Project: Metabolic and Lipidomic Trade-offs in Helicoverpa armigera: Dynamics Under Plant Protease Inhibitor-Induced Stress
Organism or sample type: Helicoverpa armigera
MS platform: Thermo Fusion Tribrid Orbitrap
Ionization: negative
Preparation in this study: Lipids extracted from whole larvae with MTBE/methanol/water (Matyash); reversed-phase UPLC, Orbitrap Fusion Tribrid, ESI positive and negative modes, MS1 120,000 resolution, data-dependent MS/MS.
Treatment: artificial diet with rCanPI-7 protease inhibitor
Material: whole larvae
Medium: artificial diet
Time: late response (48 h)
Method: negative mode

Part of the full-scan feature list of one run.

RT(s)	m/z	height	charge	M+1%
396	368.317	2.8e4	1	26
396	469.913	2.6e4	-	-
396	537.901	2.5e4	-	-
396	786.494	2.1e4	1	33
396	895.475	1.6e4	1	54
396	434.862	1.6e4	-	-
396	662.830	1.4e4	-	-
396	459.884	1.2e4	-	-
396	506.861	1.1e4	-	-
396	360.974	1.0e4	-	-
398	512.878	3.8e4	-	-
398	541.368	3.7e4	1	26
398	436.877	2.8e4	-	-
398	568.841	2.7e4	-	-
398	773.376	2.2e4	-	-
398	333.938	2.1e4	-	-
398	570.837	1.9e4	-	-
398	605.888	1.9e4	-	-
398	708.827	1.8e4	-	-
398	362.283	1.7e4	-	-
398	697.454	1.5e4	1	51
398	926.538	1.4e4	1	49
398	638.825	1.4e4	-	-
398	367.907	1.3e4	-	-
398	634.891	1.3e4	-	-
398	655.361	1.2e4	-	-
398	673.876	1.2e4	-	-
398	635.291	1.1e4	-	-
398	928.835	1.1e4	-	-
398	642.837	1.0e4	-	-
400	374.907	9.9e4	-	-
400	640.840	2.5e4	-	-
400	786.844	2.2e4	-	-
400	636.828	2.0e4	-	-
400	771.501	1.9e4	-	-
400	325.202	1.8e4	-	-
400	850.819	1.8e4	-	-
400	566.903	1.6e4	-	-
400	372.312	1.1e4	-	-
402	721.538	6.9e4	1	41
402	704.816	1.9e4	-	-
402	567.369	1.7e4	-	-
402	465.369	1.5e4	-	-
402	435.894	1.2e4	-	-
402	651.872	1.2e4	-	-
404	596.394	1.1e5	1	30
404	849.585	1.3e4	1	56
404	611.430	1.1e4	-	-
405	805.243	4.8e4	1	46
405	703.528	2.7e4	1	61
405	1009.205	1.8e4	-	-
405	795.213	1.4e4	-	-
405	731.238	1.1e4	-	-
405	664.382	1.1e4	1	60
407	737.255	8.2e4	1	32
407	873.230	3.6e4	1	32
407	550.282	3.3e4	-	-
407	523.263	3.0e4	1	36
407	659.239	2.3e4	1	37
407	591.251	2.1e4	-	-
407	727.226	1.8e4	-	-
407	863.201	1.2e4	-	-
407	931.188	1.1e4	-	-
409	941.217	2.7e4	1	52
409	591.321	2.3e4	-	-
409	776.515	1.2e4	-	-
411	770.499	4.3e4	-	-
411	947.553	4.2e4	1	56
411	500.396	1.7e4	-	-
411	590.903	1.1e4	-	-
411	356.166	1.0e4	-	-
412	589.448	1.1e5	1	44
412	394.333	8.7e4	1	27
412	856.535	5.2e4	1	42
412	494.334	4.7e4	1	25
412	657.423	4.1e4	1	33
412	592.467	3.3e4	-	-
412	691.350	3.1e4	1	45
412	695.283	3.1e4	-	-
412	709.491	3.1e4	1	34
412	855.527	2.1e4	-	-
412	478.331	2.1e4	-	-
412	499.364	2.1e4	-	-
412	711.506	2.0e4	-	-
412	945.538	1.8e4	1	70
412	551.305	1.7e4	-	-
412	755.533	1.5e4	1	62
412	527.339	1.5e4	-	-
412	388.118	1.4e4	-	-
412	699.461	1.3e4	-	-
412	318.775	1.3e4	-	-
412	323.221	1.2e4	-	-
412	897.650	1.1e4	-	-
412	899.245	1.1e4	-	-
414	400.156	6.6e4	1	20
414	594.396	5.5e4	1	42
414	361.163	5.4e4	1	21
414	473.283	3.7e4	-	-
414	353.164	3.4e4	-	-
414	374.132	3.4e4	-	-
414	433.113	3.3e4	-	-
414	693.496	3.3e4	1	51
414	377.273	3.3e4	-	-
414	442.167	2.4e4	-	-
414	430.114	2.2e4	-	-
414	432.114	2.0e4	-	-
414	763.271	2.0e4	1	34
414	769.502	2.0e4	-	-
414	427.115	1.7e4	-	-
414	683.467	1.7e4	-	-
414	435.115	1.6e4	-	-
414	681.450	1.6e4	-	-
414	837.488	1.5e4	1	57
414	295.183	1.4e4	-	-
414	708.469	1.3e4	-	-
414	485.283	1.1e4	-	-
414	510.154	1.1e4	-	-
414	527.183	1.1e4	-	-
414	310.747	1.0e4	-	-
416	559.308	7.0e4	-	-
416	1011.460	7.0e4	1	54
416	371.153	6.5e4	1	18
416	338.198	5.1e4	1	35
416	671.418	5.1e4	1	37
416	1079.448	4.6e4	1	53
416	627.296	3.6e4	1	40
416	691.480	3.2e4	1	35
416	1147.435	3.0e4	1	57
416	642.350	2.9e4	1	30
416	993.596	2.8e4	-	-
416	423.146	2.8e4	-	-
416	1065.617	2.8e4	1	63
416	525.380	2.7e4	1	32
416	381.162	2.6e4	-	-
416	481.333	2.0e4	-	-
416	889.512	2.0e4	1	87
416	768.483	1.9e4	-	-
416	431.112	1.9e4	-	-
416	384.161	1.8e4	-	-
416	301.239	1.7e4	-	-
416	831.258	1.6e4	-	-
416	985.566	1.4e4	-	-
416	320.775	1.3e4	-	-
416	386.940	1.3e4	-	-
416	663.158	1.3e4	-	-
416	651.389	1.3e4	-	-
416	717.423	1.2e4	-	-
416	367.247	1.2e4	-	-
416	429.151	1.0e4	-	-
416	1055.588	1.0e4	-	-
416	489.344	1.0e4	-	-
418	599.396	6.8e4	1	38
418	615.331	4.8e4	1	36
418	447.333	1.6e4	-	-
418	371.901	1.5e4	-	-
418	439.318	1.5e4	-	-
418	439.889	1.5e4	-	-
418	707.475	1.4e4	-	-
418	739.338	1.2e4	-	-
418	693.347	1.2e4	-	-
418	257.052	1.2e4	-	-
418	1107.573	1.0e4	-	-
420	353.270	2.9e4	-	-
420	668.393	1.2e4	-	-
421	943.517	4.4e4	1	61
421	508.341	3.4e4	1	22
421	417.338	3.4e4	-	-
421	857.520	3.1e4	1	50
421	459.349	2.9e4	-	-
421	1015.548	1.8e4	1	59
421	999.561	1.5e4	1	56
421	696.287	1.1e4	-	-
423	871.502	7.9e4	1	61
423	989.526	3.6e4	1	64
423	356.162	3.4e4	-	-
423	960.548	2.4e4	-	-
423	1011.506	1.2e4	-	-
423	717.387	1.0e4	-	-
425	636.408	3.3e4	1	45
425	533.235	1.8e4	-	-
425	383.317	1.6e4	-	-
427	915.513	3.3e4	1	24
427	936.512	2.3e4	1	37
429	400.148	4.8e4	-	-
429	909.494	4.7e4	1	59
429	651.376	4.2e4	1	41
429	397.169	4.1e4	-	-
429	536.373	3.7e4	1	28
429	521.914	3.4e4	1	46
429	456.130	3.1e4	-	-
429	468.182	3.0e4	-	-
429	449.162	2.0e4	-	-
429	461.131	1.8e4	-	-
429	649.481	1.7e4	-	-
429	329.153	1.5e4	-	-
429	945.574	1.5e4	1	76
429	485.211	1.4e4	-	-
429	928.554	1.4e4	1	54
429	310.747	1.3e4	-	-
429	536.170	1.3e4	-	-
429	474.286	1.2e4	-	-
429	328.169	1.2e4	-	-
429	641.347	1.1e4	-	-
429	418.341	1.0e4	-	-
430	662.423	8.7e4	1	42
430	426.172	6.8e4	1	20
430	327.254	5.5e4	1	23
430	646.428	4.7e4	1	42
430	265.148	4.4e4	-	-
430	505.336	4.1e4	1	31
430	459.129	3.8e4	-	-
430	379.180	3.1e4	-	-
430	453.131	2.8e4	-	-
430	563.505	2.7e4	1	45
430	922.532	2.6e4	1	83
430	609.475	2.6e4	-	-
430	457.128	2.6e4	-	-
430	455.102	2.4e4	-	-
430	407.177	2.4e4	-	-
430	458.130	2.3e4	-	-
430	311.169	2.1e4	-	-
430	455.129	1.6e4	-	-
430	402.145	1.5e4	-	-
430	299.919	1.4e4	-	-
430	553.199	1.3e4	-	-
430	308.746	1.2e4	-	-
432	1010.586	5.5e4	1	61
432	236.106	2.6e4	-	-
432	717.423	2.3e4	1	40
432	619.459	2.1e4	1	51
432	757.433	2.0e4	1	45
432	575.374	1.4e4	-	-
432	479.297	1.4e4	-	-
432	981.595	1.4e4	-	-
432	1061.583	1.3e4	-	-
432	469.345	1.1e4	-	-
432	221.155	1.1e4	-	-
432	312.743	1.0e4	-	-
434	1107.573	3.9e4	1	54
434	606.446	3.6e4	-	-
434	671.418	3.2e4	-	-
434	840.541	3.1e4	1	41
434	1023.221	1.7e4	-	-
434	571.331	1.7e4	-	-
434	971.568	1.4e4	-	-
434	735.506	1.4e4	-	-
434	935.590	1.2e4	1	75
434	564.298	1.2e4	-	-
434	461.364	1.2e4	-	-
436	751.270	9.2e4	1	37
436	819.258	6.3e4	1	39
436	721.538	4.7e4	-	-
436	525.335	3.5e4	1	31
436	887.245	3.5e4	1	44
436	537.279	3.1e4	1	26
436	673.254	2.2e4	1	26
436	605.267	1.9e4	-	-
436	741.242	1.6e4	-	-
436	809.229	1.2e4	-	-
436	813.241	1.1e4	-	-
436	677.266	1.0e4	-	-
438	837.629	4.2e4	1	52
438	675.496	4.0e4	1	52
438	463.343	3.6e4	1	35
438	955.233	2.3e4	1	44
438	479.300	2.0e4	-	-
438	456.219	1.4e4	-	-
438	535.181	1.3e4	-	-
438	532.182	1.0e4	-	-
439	349.236	2.6e4	1	30
439	723.595	1.7e4	1	45
439	752.488	1.7e4	1	46
439	471.256	1.2e4	-	-
439	523.089	1.2e4	-	-
439	689.174	1.1e4	-	-
439	451.292	1.1e4	-	-
439	621.186	1.0e4	-	-
439	440.224	1.0e4	-	-
441	457.227	7.8e4	1	27
441	605.480	1.2e4	-	-
441	473.222	1.0e4	-	-
443	341.270	2.0e4	-	-
443	651.496	1.8e4	1	62
443	838.524	1.6e4	1	53
443	539.432	1.4e4	-	-
445	559.308	7.4e4	1	39
445	627.295	4.3e4	1	37
445	695.283	3.5e4	1	28
445	746.499	2.5e4	1	44
445	695.523	2.2e4	1	42
445	763.270	1.9e4	1	41
445	831.258	1.6e4	-	-
445	899.245	1.3e4	-	-
445	762.493	1.3e4	-	-
445	797.114	1.1e4	-	-
446	897.491	4.0e4	1	59
446	825.108	3.6e4	1	39
446	850.546	1.5e4	1	63
448	861.570	4.2e4	-	-
448	567.321	3.8e4	1	34
448	782.832	1.8e4	-	-
450	876.561	3.9e4	1	67
450	837.487	2.3e4	-	-
450	834.551	2.2e4	1	56
450	788.509	2.1e4	1	39
450	860.848	1.4e4	-	-
450	872.504	1.1e4	-	-
452	929.579	8.0e4	1	69
452	769.500	3.4e4	-	-
452	905.474	2.0e4	1	47
452	973.461	1.1e4	-	-
454	860.567	8.3e4	-	-
454	792.861	3.0e4	-	-
454	752.515	1.5e4	1	60
454	786.844	1.3e4	-	-
454	708.827	1.1e4	-	-
455	949.569	2.8e4	1	46
455	718.856	2.4e4	-	-
455	673.454	1.7e4	1	51
455	704.815	1.3e4	-	-
455	605.888	1.3e4	-	-
455	838.490	1.1e4	-	-
457	931.595	8.3e4	1	59
457	481.336	7.5e4	1	26
457	571.437	6.8e4	1	41
457	772.515	5.9e4	1	40
457	697.540	2.5e4	1	41
457	722.542	2.3e4	-	-
457	313.275	1.6e4	-	-
457	1049.621	1.5e4	-	-
457	832.535	1.3e4	1	49
457	744.483	1.2e4	-	-
457	603.464	1.1e4	-	-
459	1081.463	9.0e4	1	49
459	967.572	4.1e4	1	74
459	1091.577	1.7e4	-	-
459	1139.423	1.6e4	-	-
461	723.554	4.6e4	1	49
461	862.583	3.2e4	-	-
461	927.518	1.5e4	-	-
461	628.322	1.2e4	-	-
463	755.258	4.0e4	-	-
463	834.278	3.9e4	-	-
463	493.364	2.8e4	-	-
463	699.470	2.8e4	1	38
463	759.269	2.2e4	-	-
463	713.273	2.1e4	-	-
463	527.287	2.0e4	-	-
463	560.333	1.8e4	-	-
463	781.261	1.5e4	-	-
463	646.302	1.5e4	-	-
463	805.510	1.4e4	-	-
463	369.174	1.1e4	-	-
463	923.561	1.0e4	-	-
464	687.270	5.8e4	1	28
464	595.293	3.6e4	1	27
464	827.257	2.1e4	1	44
464	645.285	1.8e4	-	-
466	551.295	1.1e5	1	31
466	581.385	1.1e5	1	40
466	1009.661	9.8e4	1	64
466	987.680	8.8e4	1	70
466	553.321	5.4e4	1	34
466	1077.649	5.4e4	1	63
466	1145.636	4.0e4	1	58
466	597.381	3.7e4	1	43
466	527.282	3.3e4	-	-
466	494.317	2.7e4	-	-
466	891.233	2.1e4	-	-
466	623.295	2.1e4	1	30
466	863.586	2.0e4	-	-
466	579.318	1.9e4	-	-
466	527.325	1.8e4	-	-
466	706.536	1.2e4	-	-
466	824.249	1.2e4	-	-
466	527.275	1.1e4	-	-
468	493.316	8.5e4	1	43
468	619.283	5.9e4	1	36
468	691.282	2.4e4	1	42
468	577.298	2.1e4	-	-
468	397.332	1.8e4	-	-
470	493.309	3.1e4	1	32
470	599.327	1.1e4	-	-
470	714.290	1.0e4	-	-
471	930.584	3.4e4	-	-
471	495.363	2.1e4	-	-
471	507.352	1.4e4	-	-
471	926.539	1.3e4	1	53
471	994.526	1.0e4	-	-
473	705.533	5.8e4	-	-
473	770.499	4.4e4	-	-
473	493.358	4.4e4	-	-
473	550.389	1.0e4	-	-
475	748.515	1.3e4	-	-
477	994.591	6.2e4	1	67
477	970.573	6.1e4	1	32
477	752.488	5.4e4	1	41
477	910.544	3.2e4	1	65
477	1071.609	1.8e4	1	50
477	981.130	1.4e4	-	-
